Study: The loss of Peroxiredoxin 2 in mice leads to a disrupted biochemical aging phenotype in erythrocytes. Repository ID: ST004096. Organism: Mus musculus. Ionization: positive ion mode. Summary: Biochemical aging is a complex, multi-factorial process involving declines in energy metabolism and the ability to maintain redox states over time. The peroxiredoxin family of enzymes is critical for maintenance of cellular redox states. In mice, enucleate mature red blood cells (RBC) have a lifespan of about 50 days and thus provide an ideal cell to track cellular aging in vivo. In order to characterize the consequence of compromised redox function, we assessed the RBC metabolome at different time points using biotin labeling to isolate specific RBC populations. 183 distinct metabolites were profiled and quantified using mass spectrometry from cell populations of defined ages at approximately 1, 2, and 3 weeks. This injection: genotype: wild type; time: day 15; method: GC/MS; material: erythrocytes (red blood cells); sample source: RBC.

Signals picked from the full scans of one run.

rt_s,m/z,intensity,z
868,325.7,9.5e4,-
868,205.8,1.6e5,-
868,71.9,6.8e4,-
868,315.0,6.0e4,-
869,222.2,7.1e4,-
869,356.2,6.4e4,-
869,204.0,6.8e4,-
869,163.1,6.4e4,-
869,71.0,6.4e4,-
869,149.0,9.8e4,-
869,146.2,7.5e4,-
869,280.3,1.3e5,-
869,325.3,9.6e4,-
869,129.0,6.1e4,-
870,190.6,1.1e5,-
870,78.2,7.1e4,-
870,357.0,6.7e4,-
870,325.0,1.3e5,-
870,119.0,8.6e4,-
870,69.0,6.2e4,-
871,341.2,2.3e5,-
871,81.2,6.3e4,-
871,339.7,6.1e4,-
871,326.3,9.9e4,-
872,415.1,1.1e5,-
872,131.0,6.6e4,-
872,72.0,1.8e5,-
872,343.0,1.1e5,1
872,279.3,7.6e4,-
872,267.5,7.4e4,-
873,327.0,1.4e5,-
873,55.1,8.3e4,-
873,249.0,8.1e4,-
873,95.2,6.2e4,-
873,249.2,1.0e5,-
874,401.1,6.1e4,-
874,340.7,2.1e5,-
874,429.3,1.2e5,-
874,190.3,1.1e5,-
875,145.0,6.9e4,-
875,197.3,6.5e4,-
875,430.8,7.1e4,1
875,75.2,1.6e5,-
875,253.1,6.3e4,-
876,72.2,1.3e5,-
876,340.4,9.4e4,-
877,265.1,1.4e5,-
877,165.1,6.1e4,-
877,284.1,6.6e4,-
878,205.2,1.3e5,-
878,210.2,8.9e4,-
878,431.2,7.7e4,-
878,219.1,6.1e4,-
878,327.2,1.4e5,-
878,343.2,1.2e5,-
878,192.1,1.2e5,-
878,339.1,6.1e4,-
879,97.1,6.7e4,-
879,72.1,1.3e5,-
879,324.8,1.9e5,-
879,190.2,1.1e5,-
879,401.1,8.4e4,-
879,265.9,6.5e4,-
879,134.1,1.7e5,-
879,102.9,1.1e5,-
879,104.9,1.1e5,-
879,220.3,8.6e4,-
879,189.0,8.2e4,-
879,217.2,6.1e4,-
880,206.0,2.7e5,-
880,295.1,6.6e4,-
880,179.1,6.2e4,-
880,132.4,1.1e5,-
880,135.2,1.0e5,-
880,163.0,6.9e4,-
880,130.8,5.9e4,-
881,253.2,8.5e4,-
881,189.8,7.2e4,-
883,372.4,1.8e5,-
883,376.4,1.2e5,1
883,303.1,6.8e4,-
883,343.2,2.8e5,1
883,234.3,2.4e5,-
883,222.2,2.3e5,-
883,357.0,1.6e5,-
883,114.1,1.4e5,-
883,257.7,1.2e5,-
883,463.4,1.1e5,-
883,280.0,9.5e4,-
883,290.4,6.7e4,-
883,431.3,6.5e4,1
883,138.2,2.7e5,-
883,98.1,2.6e5,-
883,180.2,2.0e5,-
883,140.2,2.0e5,-
883,232.1,1.9e5,-
883,154.2,1.9e5,-
883,429.2,1.7e5,-
883,289.3,1.3e5,-
883,87.1,9.8e4,-
883,345.4,9.4e4,-
883,88.1,7.9e4,-
883,178.8,2.3e5,-
883,66.1,2.1e5,-
883,86.1,1.8e5,-
883,322.9,1.4e5,-
883,170.0,1.2e5,-
883,271.5,1.1e5,-
883,365.2,1.0e5,-
883,430.2,9.0e4,-
883,303.5,8.5e4,-
883,414.8,7.2e4,-
884,176.2,2.8e5,-
884,299.3,2.7e5,1
884,364.8,2.6e5,-
884,314.3,2.6e5,-
884,254.2,2.6e5,-
884,192.2,2.5e5,-
884,302.3,2.2e5,-
884,351.1,1.9e5,-
884,243.3,1.8e5,-
884,235.3,1.8e5,-
884,456.5,1.7e5,-
884,366.7,1.6e5,-
884,65.2,1.6e5,-
884,114.4,1.6e5,-
884,244.3,1.5e5,-
884,363.2,1.5e5,-
884,269.2,1.4e5,-
884,242.4,1.4e5,-
884,323.8,1.4e5,-
884,210.3,1.4e5,-
884,364.0,1.4e5,-
884,258.4,1.4e5,-
884,239.4,1.4e5,-
884,253.5,1.3e5,-
884,60.1,1.2e5,-
884,320.2,1.1e5,-
884,416.5,1.0e5,-
884,315.4,1.0e5,-
884,350.4,9.9e4,-
884,238.3,9.1e4,-
884,286.3,8.9e4,-
884,288.2,8.8e4,-
884,102.0,8.2e4,-
884,441.7,7.9e4,-
884,346.9,6.9e4,-
884,441.1,6.1e4,-
884,182.2,2.7e5,-
884,311.2,2.7e5,-
884,324.7,2.6e5,-
884,300.3,2.6e5,-
884,342.1,2.4e5,-
884,351.4,2.3e5,-
884,168.3,2.2e5,-
884,287.3,2.2e5,-
884,251.1,2.0e5,-
884,210.1,1.9e5,-
884,250.1,1.9e5,-
884,284.2,1.6e5,-
884,226.1,1.6e5,-
884,442.6,1.5e5,-
884,285.2,1.5e5,-
884,345.2,1.5e5,1
884,253.2,1.4e5,-
884,349.2,1.4e5,-
884,297.4,1.3e5,-
884,225.3,1.3e5,-
884,100.1,1.2e5,-
884,252.3,1.2e5,-
884,455.9,1.1e5,-
884,400.8,1.0e5,-
884,223.2,1.0e5,-
884,270.2,9.2e4,-
884,271.0,9.0e4,-
884,304.2,8.2e4,-
884,317.1,8.1e4,-
884,321.5,6.9e4,-
884,319.6,6.1e4,-
884,268.2,8.4e4,-
884,431.0,7.6e4,-
884,52.2,6.5e4,-
884,399.1,6.6e4,-
885,266.6,9.3e4,-
885,264.6,8.0e4,-
885,374.5,6.1e4,-
885,118.5,8.2e4,-
886,326.1,1.1e5,-
886,203.4,8.9e4,-
886,218.9,6.8e4,-
886,55.3,1.1e5,-
886,105.4,9.2e4,-
886,352.8,6.8e4,-
887,134.3,8.6e4,-
887,415.1,8.6e4,-
887,144.7,6.0e4,-
887,428.7,8.0e4,-
887,324.7,1.2e5,-
888,77.3,7.5e4,-
888,204.7,9.8e4,-
888,178.8,7.0e4,-
888,219.4,6.0e4,-
888,176.8,8.8e4,-
888,339.9,8.0e4,-
888,195.2,6.2e4,-
888,269.2,9.1e4,-
888,89.1,7.6e4,-
888,239.1,6.6e4,-
889,329.6,7.4e4,-
889,328.0,7.6e4,-
889,401.1,7.1e4,-
889,279.6,8.5e4,-
889,190.4,6.6e4,-
890,280.1,1.2e5,-
890,97.0,1.0e5,-
890,355.3,1.6e5,-
890,115.1,6.8e4,-
890,279.3,6.6e4,-
891,205.1,1.1e5,-
891,324.7,9.2e4,-
891,132.5,7.2e4,-
891,191.2,2.0e5,-
891,204.1,8.3e4,-
891,130.3,6.8e4,-
891,206.5,2.7e5,-
891,59.1,7.5e4,-
891,121.1,7.0e4,-
891,278.2,6.2e4,-
891,176.3,8.2e4,-
891,146.3,6.7e4,-
892,197.1,9.8e4,-
892,128.8,6.5e4,-
892,400.7,1.1e5,-
892,339.4,9.5e4,-
892,210.1,7.3e4,-
892,222.2,6.0e4,-
892,340.3,1.4e5,-
892,144.6,6.3e4,-
893,117.1,7.8e4,-
893,204.6,7.2e4,-
893,429.5,1.2e5,-
893,250.9,7.7e4,-
893,223.2,6.2e4,-
893,251.3,9.2e4,-
893,96.8,6.0e4,-
894,206.1,2.3e5,-
894,279.3,6.4e4,-
894,252.2,6.3e4,-
894,91.1,6.6e4,-
894,428.8,1.3e5,-
894,220.5,6.2e4,-
894,119.3,6.0e4,-
895,115.0,1.1e5,-
895,176.7,7.3e4,-
895,357.1,6.7e4,-
895,204.1,6.1e4,-
895,146.4,1.3e5,-
895,194.2,8.7e4,-
895,299.0,7.6e4,-
895,96.8,7.4e4,-
895,329.1,7.9e4,-
895,295.1,7.5e4,-
895,339.8,6.5e4,-
896,431.1,7.4e4,-
896,71.6,6.7e4,-
896,134.1,6.3e4,-
896,356.2,8.0e4,-
896,399.3,6.0e4,-
897,135.2,7.6e4,-
897,116.2,6.5e4,-
897,267.1,2.0e5,1
897,190.1,6.8e4,-
897,205.9,2.3e5,-
897,95.4,8.6e4,-
897,221.0,1.2e5,-
898,358.3,6.3e4,-
898,72.3,1.6e5,-
899,356.2,8.9e4,-
899,266.2,6.9e4,-
899,280.3,1.1e5,-
899,205.3,1.5e5,-
900,177.0,1.2e5,-
900,188.9,6.5e4,-
900,67.2,6.3e4,-
900,415.0,9.8e4,-
900,220.6,7.7e4,-
900,343.2,2.2e5,1
900,119.0,1.4e5,-
900,55.1,1.2e5,-
900,93.1,8.8e4,-
900,71.1,8.6e4,-
900,91.2,6.7e4,-
900,129.1,1.5e5,-
900,95.3,1.3e5,-
900,121.1,1.1e5,-
900,69.2,8.6e4,-
900,251.0,7.7e4,-
900,107.1,6.3e4,-
901,149.1,1.2e5,-
901,401.1,8.2e4,1
901,145.2,6.4e4,-
901,430.0,6.4e4,-
901,57.1,6.3e4,-
901,340.6,2.3e5,-
901,72.1,1.3e5,-
901,117.2,9.0e4,-
901,431.2,9.3e4,-
901,132.3,6.6e4,-
902,67.1,6.0e4,-
902,146.6,1.4e5,-
902,315.1,6.5e4,-
902,162.7,6.2e4,-
902,190.3,8.3e4,-
902,416.1,6.6e4,-
902,295.1,6.3e4,-
902,269.1,6.1e4,-
903,204.6,9.9e4,-
903,179.1,6.2e4,-
903,72.1,1.6e5,-
903,131.2,8.7e4,-
903,264.7,8.4e4,-
903,194.2,8.2e4,-
903,134.2,7.3e4,-
903,176.1,6.4e4,-
903,237.0,6.2e4,-
903,221.9,6.4e4,-
903,417.1,6.4e4,-
903,324.5,7.2e4,-
903,189.4,6.5e4,-
904,280.5,1.6e5,-
904,253.1,8.5e4,-
904,431.3,8.4e4,1
904,355.7,7.0e4,-
904,340.2,6.6e4,-
904,194.0,5.9e4,-
904,197.2,1.1e5,1
904,163.1,9.9e4,-
904,414.7,8.0e4,-
904,279.6,6.0e4,-
905,210.1,1.1e5,-
905,356.1,7.9e4,-
905,81.3,7.6e4,-
905,134.2,7.2e4,-
905,194.2,7.1e4,-
905,328.5,6.2e4,-
906,428.8,1.0e5,-
906,115.1,8.8e4,-
906,401.2,7.8e4,1
906,96.6,1.2e5,-
906,269.3,6.8e4,1
906,299.0,6.4e4,-
906,67.0,6.5e4,-
907,430.2,8.8e4,-
907,95.2,7.8e4,-
907,266.2,7.6e4,-
907,57.2,7.5e4,-
907,251.0,8.4e4,-
907,93.1,7.0e4,-
907,203.6,6.6e4,-
907,264.5,6.3e4,-
907,118.8,6.3e4,-
907,357.3,7.1e4,-
907,120.9,8.8e4,-
908,177.0,1.3e5,-
908,415.1,1.0e5,-
908,204.2,8.0e4,-
908,328.0,7.8e4,-
908,149.2,7.7e4,-
908,119.1,8.3e4,-
908,326.3,7.6e4,-
908,132.3,6.8e4,-
908,220.6,6.3e4,-
909,355.1,1.9e5,-
909,211.1,6.4e4,-
909,268.1,6.0e4,-
909,165.0,8.8e4,-
909,76.9,5.9e4,-
909,340.2,1.1e5,-
910,205.0,1.0e5,-
910,146.1,9.3e4,-
910,356.1,9.6e4,-
910,431.0,7.9e4,-
910,71.9,7.1e4,-
911,221.5,9.8e4,-
911,280.4,1.8e5,-
911,72.4,1.5e5,-
911,176.7,7.8e4,-
912,163.1,7.1e4,-
912,95.1,6.4e4,-
912,326.1,1.1e5,-
912,284.2,8.3e4,-
912,327.1,2.0e5,-
912,131.0,8.7e4,-
912,339.5,8.1e4,-
912,121.1,7.4e4,-
912,428.7,6.7e4,-
912,204.4,8.6e4,-
912,194.1,8.5e4,-
912,203.6,6.5e4,-
913,205.3,1.8e5,-
